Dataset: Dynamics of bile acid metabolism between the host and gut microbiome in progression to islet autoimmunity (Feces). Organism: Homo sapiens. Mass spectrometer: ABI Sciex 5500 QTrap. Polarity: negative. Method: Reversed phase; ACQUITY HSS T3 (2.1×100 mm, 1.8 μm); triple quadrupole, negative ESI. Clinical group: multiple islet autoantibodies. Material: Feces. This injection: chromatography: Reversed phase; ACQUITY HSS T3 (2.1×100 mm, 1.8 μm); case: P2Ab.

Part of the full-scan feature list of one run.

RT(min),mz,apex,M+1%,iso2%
6.28,74.009,7.1e3,-,-
6.29,74.007,7.3e3,-,-
6.29,74.006,6.5e3,-,-
6.64,74.010,1.2e3,-,-
6.64,74.009,1.2e3,-,-
6.66,331.200,6.8e1,-,-
6.70,80.004,1.7e4,-,-
6.73,74.011,4.1e2,-,-
6.93,331.200,2.8e3,-,-
7.12,74.010,1.8e2,-,-
7.19,331.200,5.9e1,-,-
7.42,74.012,5.9e2,-,-
7.42,74.011,4.5e2,-,-
7.57,74.012,1.9e3,-,-
7.58,74.011,1.6e3,-,-
7.93,74.003,5.9e2,-,-
7.94,387.200,3.9e3,-,-
8.06,387.201,7.9e2,-,-
8.12,74.003,9.2e4,-,-
8.36,387.201,4.5e4,-,-
8.36,371.200,1.7e4,-,-
8.37,387.200,2.9e4,-,-
8.47,80.005,6.1e3,-,-
8.54,123.100,3.4e2,-,-
8.66,371.200,1.4e5,-,-
8.66,387.201,5.9e4,-,-
8.66,387.200,5.9e4,-,-
8.90,387.201,4.0e3,-,-
8.92,123.100,4.5e6,-,-
8.92,371.200,2.8e4,-,-
9.01,74.004,2.4e3,-,-
9.09,375.300,1.2e3,-,-
9.25,74.005,3.4e2,-,-
9.42,375.300,2.8e4,-,-
9.62,389.200,1.5e4,-,-
10.01,74.005,5.9e2,-,-
10.19,391.302,2.9e6,-,-
10.26,389.200,3.7e5,-,-
10.27,375.301,3.4e2,-,-
10.36,124.002,5.2e2,-,-
10.47,395.300,1.5e4,-,-
10.48,391.300,1.7e5,-,-
10.48,391.305,1.6e5,-,-
10.50,391.304,1.7e5,-,-
10.68,347.100,2.8e2,-,-
10.84,395.300,1.0e5,-,-
10.85,391.303,1.0e7,-,-
10.87,391.300,1.1e7,-,-
10.87,391.305,1.1e7,-,-
10.93,74.002,4.7e2,-,-
10.96,347.100,7.7e3,-,-
11.30,391.305,1.9e5,-,-
11.30,391.303,1.7e5,-,-
11.31,74.002,1.0e3,-,-
11.42,347.100,3.9e3,-,-
11.46,343.200,6.0e6,-,-
11.59,74.002,1.0e5,-,-
11.73,391.306,5.4e4,-,-
12.13,391.307,2.7e6,-,-
12.13,391.306,2.7e6,-,-
12.13,389.300,2.6e6,-,-
12.13,391.308,2.6e6,-,-
12.81,391.308,5.4e4,-,-
14.07,395.301,2.4e3,-,-
14.24,391.302,4.1e4,-,-
14.51,395.301,4.4e4,-,-
14.51,395.302,3.1e4,-,-
14.53,391.302,9.8e6,-,-
14.55,391.301,3.5e6,-,-
14.97,395.302,7.9e4,-,-
15.00,391.302,3.7e5,-,-
17.79,379.300,1.4e5,-,-
17.80,375.300,1.1e5,-,-
